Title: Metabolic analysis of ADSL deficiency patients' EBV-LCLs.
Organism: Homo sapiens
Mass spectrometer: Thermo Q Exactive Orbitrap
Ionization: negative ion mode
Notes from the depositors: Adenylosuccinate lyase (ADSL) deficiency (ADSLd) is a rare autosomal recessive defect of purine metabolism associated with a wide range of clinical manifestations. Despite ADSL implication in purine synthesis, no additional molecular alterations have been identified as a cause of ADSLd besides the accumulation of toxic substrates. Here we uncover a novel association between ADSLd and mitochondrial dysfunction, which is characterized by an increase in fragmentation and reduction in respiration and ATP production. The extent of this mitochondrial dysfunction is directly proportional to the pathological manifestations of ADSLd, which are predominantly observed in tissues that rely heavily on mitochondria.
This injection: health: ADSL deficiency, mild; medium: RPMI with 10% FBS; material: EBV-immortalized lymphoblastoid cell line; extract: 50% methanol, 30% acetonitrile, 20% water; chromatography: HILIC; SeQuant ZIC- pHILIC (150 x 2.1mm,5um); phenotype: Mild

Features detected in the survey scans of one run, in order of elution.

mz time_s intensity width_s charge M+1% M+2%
159.030 701 1.2e5 28 - - -
118.918 701 9.4e4 32 - - -
257.034 701 7.8e4 11 - - -
639.550 701 6.6e4 8 - - -
241.108 701 6.0e4 10 - - -
228.049 701 6.0e4 6 - - -
139.007 701 5.0e4 23 - - -
200.174 701 4.7e4 6 - - -
263.039 702 2.7e5 13 - - -
221.012 702 1.8e5 13 - - -
125.025 702 1.6e5 18 - - -
141.019 702 1.4e5 15 - - -
219.049 702 1.4e5 10 - - -
245.028 702 1.1e5 11 - - -
628.559 702 9.1e4 6 - - -
245.103 702 7.4e4 20 - - -
253.145 702 6.7e4 34 - - -
317.001 702 6.0e4 10 - - -
251.077 702 5.1e4 11 - - -
313.525 702 4.4e4 5 - - -
223.109 702 4.1e4 16 - - -
105.936 703 5.3e5 35 - - -
73.030 703 4.9e5 22 - - -
650.040 703 3.9e5 10 1 17 -
179.063 703 2.0e5 13 - - -
239.023 703 1.5e5 15 - - -
672.021 703 1.2e5 13 - - -
232.010 703 1.0e5 9 - - -
712.041 703 7.6e4 10 - - -
209.067 703 7.0e4 14 - - -
140.986 703 6.7e4 52 - - -
661.030 703 4.9e4 8 - - -
160.025 703 4.8e4 9 - - -
218.067 703 4.7e4 32 - - -
371.066 703 4.5e4 47 - - -
307.167 703 4.4e4 10 - - -
210.029 704 5.4e5 9 - - -
125.900 704 2.5e5 9 - - -
639.049 704 1.2e5 10 - - -
644.024 704 7.4e4 9 - - -
97.030 704 7.1e4 54 - - -
756.004 704 5.8e4 10 - - -
494.048 704 5.5e4 9 - - -
137.001 704 4.6e4 28 - - -
666.007 704 4.3e4 9 - - -
94.993 706 1.2e5 15 - - -
273.039 706 1.1e5 11 - - -
221.067 706 8.0e4 19 - - -
411.090 706 7.0e4 10 - - -
343.064 706 5.7e4 9 - - -
136.040 706 5.5e4 61 - - -
144.030 706 5.1e4 50 - - -
219.161 706 5.0e4 20 - - -
233.067 706 4.5e4 30 - - -
202.072 707 1.1e5 21 - - -
220.083 707 8.1e4 5 - - -
209.082 707 4.9e4 50 - - -
226.109 707 4.9e4 10 - - -
99.082 707 4.3e4 29 - - -
204.052 707 4.1e4 11 - - -
613.141 708 3.1e5 10 1 28 -
219.167 708 9.3e4 69 - - -
116.960 708 7.7e4 64 - - -
94.978 708 7.6e4 19 - - -
219.143 708 5.4e4 20 - - -
297.135 708 4.2e4 32 - - -
125.900 709 1.9e5 11 - - -
103.015 709 5.3e4 15 - - -
173.118 709 4.5e4 11 - - -
245.067 709 4.2e4 22 - - -
277.145 709 4.1e4 20 - - -
134.047 711 5.1e5 32 - - -
94.964 711 4.2e4 14 - - -
156.943 712 3.4e5 51 - - -
235.954 712 2.7e5 15 - - -
94.983 712 2.0e5 5 - - -
313.931 712 1.5e5 15 - - -
176.817 712 1.3e5 13 - - -
74.994 712 8.7e4 25 - - -
268.925 712 7.6e4 13 - - -
109.030 712 5.8e4 29 - - -
155.035 712 5.2e4 37 - - -
90.028 712 4.8e4 49 - - -
112.052 712 4.7e4 24 - - -
134.865 712 4.3e4 10 - - -
114.056 713 4.5e5 14 - - -
76.970 713 3.9e5 15 - - -
80.917 713 3.3e5 49 - - -
184.968 713 3.0e5 53 - - -
294.904 713 1.7e5 15 - - -
166.957 713 1.7e5 54 - - -
400.869 713 1.3e5 11 - - -
206.950 713 1.2e5 16 - - -
328.880 713 1.2e5 14 - - -
140.978 713 1.1e5 50 - - -
124.040 713 1.0e5 24 - - -
180.813 713 9.2e4 14 - - -
94.978 713 7.9e4 9 - - -
220.767 713 5.6e4 17 - - -
183.066 713 4.3e4 11 - - -
162.960 714 5.4e5 19 - - -
228.932 714 4.8e5 15 - - -
78.919 714 3.0e5 44 - - -
188.939 714 2.0e5 43 - - -
178.815 714 2.0e5 13 - - -
140.919 714 1.7e5 15 - - -
222.765 714 1.3e5 17 - - -
233.924 714 1.1e5 15 - - -
140.035 714 1.0e5 54 - - -
132.868 714 8.7e4 16 - - -
310.903 714 8.4e4 14 - - -
369.022 714 8.3e4 9 - - -
234.922 714 7.2e4 42 - - -
123.009 714 5.3e4 58 - - -
244.906 714 5.2e4 10 - - -
334.897 716 1.8e5 13 - - -
262.908 716 1.4e5 14 - - -
134.961 716 1.3e5 73 - - -
117.929 716 1.2e5 42 - - -
224.763 716 9.4e4 15 - - -
312.915 716 8.0e4 13 - - -
94.984 716 7.9e4 11 - - -
298.047 716 5.4e4 6 - - -
114.934 716 5.2e4 23 - - -
112.999 716 5.1e4 58 - - -
204.913 716 4.5e4 8 - - -
222.915 717 1.8e5 16 - - -
146.966 717 1.7e5 10 - - -
126.905 717 1.5e5 53 - - -
219.208 717 5.8e4 23 - - -
268.740 717 4.4e4 14 - - -
180.958 717 4.3e4 14 - - -
254.882 718 1.7e5 16 - - -
252.884 718 1.5e5 16 - - -
192.911 718 9.3e4 19 - - -
196.903 718 8.3e4 15 - - -
83.036 718 8.2e4 52 - - -
94.984 718 8.1e4 11 - - -
355.042 718 7.5e4 6 - - -
273.884 718 7.4e4 13 - - -
281.003 718 5.2e4 20 - - -
140.012 719 5.0e5 11 - - -
272.884 719 3.8e5 14 - - -
78.959 719 3.7e5 5 - - -
195.906 719 3.7e5 16 - - -
145.062 719 3.1e5 5 - - -
142.917 719 1.6e5 17 - - -
143.916 719 1.1e5 18 - - -
264.908 719 1.1e5 6 - - -
454.572 719 1.0e5 9 - - -
94.993 719 1.0e5 10 - - -
181.014 719 8.2e4 17 - - -
249.171 719 7.8e4 71 - - -
159.103 719 4.9e4 22 - - -
448.005 721 1.8e5 15 - - -
224.916 721 1.6e5 6 - - -
260.892 721 1.6e5 6 - - -
172.025 721 1.6e5 11 - - -
72.993 721 5.9e4 19 - - -
184.025 721 4.4e4 14 - - -
382.551 721 4.2e4 10 - - -
252.925 722 2.8e5 5 - - -
192.920 722 1.2e5 5 - - -
219.187 722 1.2e5 76 - - -
111.009 722 7.8e4 61 - - -
466.003 722 4.8e4 5 - - -
231.051 722 4.5e4 29 - - -
199.007 723 1.6e5 8 - - -
229.012 723 1.3e5 16 - - -
198.992 723 9.0e4 5 - - -
168.981 723 8.1e4 11 - - -
133.007 725 3.0e5 16 - - -
194.900 725 2.2e5 5 - - -
133.005 725 2.1e5 5 - - -
125.900 725 1.9e5 13 - - -
201.990 725 1.2e5 8 - - -
652.801 725 1.0e5 5 - - -
154.996 725 9.2e4 9 - - -
149.024 725 7.7e4 8 - - -
392.982 725 4.6e4 5 - - -
133.030 726 4.3e5 8 - - -
88.040 726 4.1e5 97 - - -
132.995 726 1.4e5 16 - - -
171.848 726 1.4e5 112 - - -
152.072 726 1.0e5 24 - - -
80.965 727 3.4e5 8 - - -
167.852 727 3.2e5 466 - - -
322.045 727 2.7e5 9 - - -
275.022 727 2.2e5 5 - - -
331.948 727 1.5e5 9 - - -
252.973 727 1.0e5 9 - - -
71.014 728 4.3e5 14 - - -
621.977 728 2.0e5 13 - - -
72.993 728 1.4e5 10 - - -
545.982 728 1.3e5 6 - - -
404.054 728 1.1e5 24 - - -
249.150 730 1.5e5 8 - - -
241.218 730 1.2e5 9 - - -
73.030 731 5.0e5 49 - - -
133.021 731 3.7e5 13 - - -
232.894 731 3.0e5 28 - - -
125.900 731 2.3e5 11 - - -
804.790 731 1.2e5 14 - - -
643.959 731 7.1e4 15 - - -
259.023 732 5.2e5 9 - - -
97.974 732 2.3e5 35 - - -
96.996 732 1.9e5 10 - - -
194.962 732 1.4e5 18 - - -
213.079 732 1.3e5 9 - - -
133.057 732 1.2e5 11 - - -
276.886 732 5.9e4 9 - - -
294.928 733 3.7e5 33 - - -
357.000 733 1.8e5 13 - - -
325.875 733 1.2e5 10 - - -
652.758 733 1.2e5 9 - - -
133.024 733 1.1e5 13 - - -
316.869 733 9.9e4 15 - - -
316.910 733 9.0e4 19 - - -
412.869 733 6.4e4 14 - - -
78.966 733 4.7e4 21 - - -
706.814 735 2.5e5 19 - - -
474.813 735 1.8e5 18 - - -
93.018 735 1.3e5 16 - - -
436.828 735 1.2e5 6 - - -
406.035 735 1.1e5 21 - - -
91.988 735 4.2e4 23 - - -
308.058 736 5.1e5 27 - - -
608.837 736 3.5e5 24 - - -
586.855 736 3.5e5 19 - - -
175.947 736 3.3e5 39 - - -
255.913 736 3.1e5 19 - - -
234.914 736 2.5e5 32 - - -
352.891 736 2.2e5 23 - - -
432.857 736 2.0e5 27 - - -
728.796 736 1.7e5 35 - - -
103.004 736 1.1e5 13 - - -
218.933 736 6.0e4 18 - - -
114.056 737 4.5e5 59 - - -
445.054 737 2.8e5 9 - - -
256.910 737 2.3e5 16 - - -
356.862 737 2.1e5 20 - - -
454.839 737 1.8e5 15 - - -
219.164 737 1.1e5 72 - - -
315.880 737 1.0e5 9 - - -
164.957 737 9.9e4 21 - - -
826.774 737 9.4e4 13 - - -
335.102 737 9.2e4 6 - - -
176.943 738 2.1e5 23 - - -
330.871 738 1.5e5 32 - - -
392.906 738 1.2e5 6 - - -
139.023 738 9.1e4 11 - - -
96.965 740 4.2e5 20 - - -
176.944 740 3.0e5 23 - - -
534.805 740 2.7e5 18 - - -
96.944 740 2.0e5 16 - - -
194.917 740 1.9e5 18 - - -
96.996 740 1.8e5 18 - - -
176.951 740 1.4e5 16 - - -
132.946 740 1.0e5 9 - - -
111.009 740 9.6e4 9 - - -
230.986 740 6.0e4 14 - - -
194.956 741 4.0e5 30 - - -
632.782 741 2.1e5 14 - - -
136.950 741 1.9e5 55 - - -
116.035 741 1.8e5 244 - - -
428.847 741 1.3e5 16 - - -
94.030 741 1.1e5 32 - - -
668.817 741 1.1e5 15 - - -
684.832 741 1.0e5 11 - - -
176.912 741 9.7e4 13 - - -
374.847 741 9.7e4 10 - - -
142.975 741 9.5e4 5 - - -
264.161 741 8.9e4 13 - - -
78.952 741 7.5e4 24 - - -
336.877 741 4.7e4 11 - - -
394.847 742 3.8e5 25 - - -
171.066 742 1.9e5 273 - - -
276.895 742 1.9e5 20 - - -
176.928 742 1.7e5 21 - - -
189.052 742 1.6e5 9 - - -
239.060 742 1.5e5 82 - - -
364.945 742 1.4e5 8 - - -
526.824 742 1.2e5 5 - - -
335.880 742 1.1e5 6 - - -
71.014 742 1.0e5 15 - - -
624.803 742 9.8e4 6 - - -
293.928 742 9.4e4 19 - - -
572.791 742 9.3e4 9 - - -
330.880 742 4.4e4 9 - - -
252.925 744 2.8e5 34 - - -
78.957 744 1.6e5 10 - - -
272.924 744 1.5e5 15 - - -
227.202 744 1.3e5 101 - - -
535.038 744 1.3e5 9 - - -
194.976 744 1.1e5 19 - - -
155.108 744 8.9e4 13 - - -
205.160 744 8.7e4 10 - - -
296.895 744 4.9e4 14 - - -
298.047 744 4.7e4 18 - - -
127.015 744 4.1e4 5 - - -
241.012 745 2.5e5 9 - - -
125.097 746 1.3e5 6 - - -
338.989 746 1.2e5 13 - - -
730.759 746 8.9e4 11 - - -
185.902 746 7.7e4 20 - - -
232.902 746 7.6e4 25 - - -
194.928 746 5.3e4 18 - - -
199.098 746 4.6e4 13 - - -
96.978 747 2.8e5 5 - - -
96.942 747 1.6e5 10 - - -
294.906 747 1.0e5 5 - - -
156.936 747 9.2e4 18 - - -
96.981 749 3.4e5 16 - - -
194.920 749 1.4e5 8 - - -
96.954 749 1.2e5 19 - - -
96.986 749 1.1e5 13 - - -
332.891 749 8.7e4 10 - - -
654.765 749 7.2e4 9 - - -
129.056 750 5.2e5 103 - - -
281.249 750 1.5e5 52 - - -
140.035 750 9.8e4 10 - - -
253.145 750 6.6e4 21 - - -
96.975 751 3.6e5 13 - - -
282.021 751 2.4e5 10 2 31 -
402.996 751 1.1e5 9 - - -
102.020 751 9.6e4 8 - - -
685.008 751 9.2e4 5 - - -
185.118 751 8.9e4 6 - - -
97.029 751 8.0e4 33 - - -
111.045 751 7.6e4 133 - - -
168.050 751 6.8e4 50 - - -
183.078 751 6.1e4 18 - - -
87.009 752 4.5e5 82 - - -
142.051 752 3.0e5 524 - - -
289.033 752 2.3e5 13 - - -
98.967 752 2.2e5 11 - - -
88.004 752 1.1e5 147 - - -
118.918 752 9.4e4 6 - - -
587.031 752 9.4e4 8 - - -
203.056 752 7.3e4 6 - - -
241.218 752 6.7e4 100 - - -
752.742 752 6.5e4 15 - - -
173.082 754 9.9e4 312 - - -
126.056 754 7.8e4 11 - - -
280.983 754 6.7e4 14 - - -
289.116 755 5.0e5 9 1 13 -
125.900 755 2.0e5 25 - - -
387.093 755 1.2e5 6 - - -
273.013 755 1.1e5 10 - - -
153.092 755 8.4e4 14 - - -
125.061 755 6.6e4 15 - - -
436.829 755 6.2e4 10 - - -
132.030 756 3.2e5 9 - - -
140.986 756 7.9e4 8 - - -
112.999 756 5.9e4 9 - - -
307.080 757 5.8e4 11 - - -
141.056 759 6.7e4 11 - - -
216.916 759 4.5e4 8 - - -
196.929 760 1.4e5 42 - - -
631.801 760 7.9e4 5 - - -
135.945 760 6.9e4 38 - - -
116.960 760 6.7e4 16 - - -
532.842 761 3.2e5 44 - - -
362.051 761 2.9e5 14 1 8 -
630.819 761 2.9e5 44 - - -
249.150 761 1.7e5 101 - - -
652.802 761 1.5e5 21 - - -
750.778 761 7.6e4 20 - - -
131.013 761 7.3e4 10 - - -
100.004 761 6.2e4 6 - - -
201.976 761 5.8e4 21 - - -
434.865 762 2.5e5 64 - - -
198.893 762 2.0e5 39 - - -
118.918 762 1.4e5 5 - - -
294.872 762 1.1e5 20 - - -
319.044 762 8.9e4 10 - - -
130.059 762 7.1e4 15 - - -
425.082 762 6.9e4 9 - - -
130.096 762 6.9e4 35 - - -
99.082 762 5.5e4 25 - - -
642.793 762 5.3e4 14 - - -
582.811 762 5.3e4 15 - - -
323.029 762 5.1e4 35 - - -
98.956 764 2.3e5 33 - - -
115.040 765 5.0e5 345 1 9 -
80.965 765 3.6e5 10 - - -
124.040 765 9.3e4 16 - - -
141.067 765 7.3e4 207 - - -
196.933 765 7.2e4 13 - - -
215.002 765 6.9e4 36 - - -
848.755 765 6.3e4 13 - - -
159.103 765 6.2e4 59 - - -
118.999 765 4.8e4 8 - - -
373.101 766 2.4e5 9 - - -
202.982 766 1.2e5 38 - - -
674.782 766 6.5e4 21 - - -
266.741 766 5.3e4 28 - - -
214.833 766 5.1e4 6 - - -
139.077 766 4.6e4 25 - - -
167.035 766 4.5e4 33 - - -
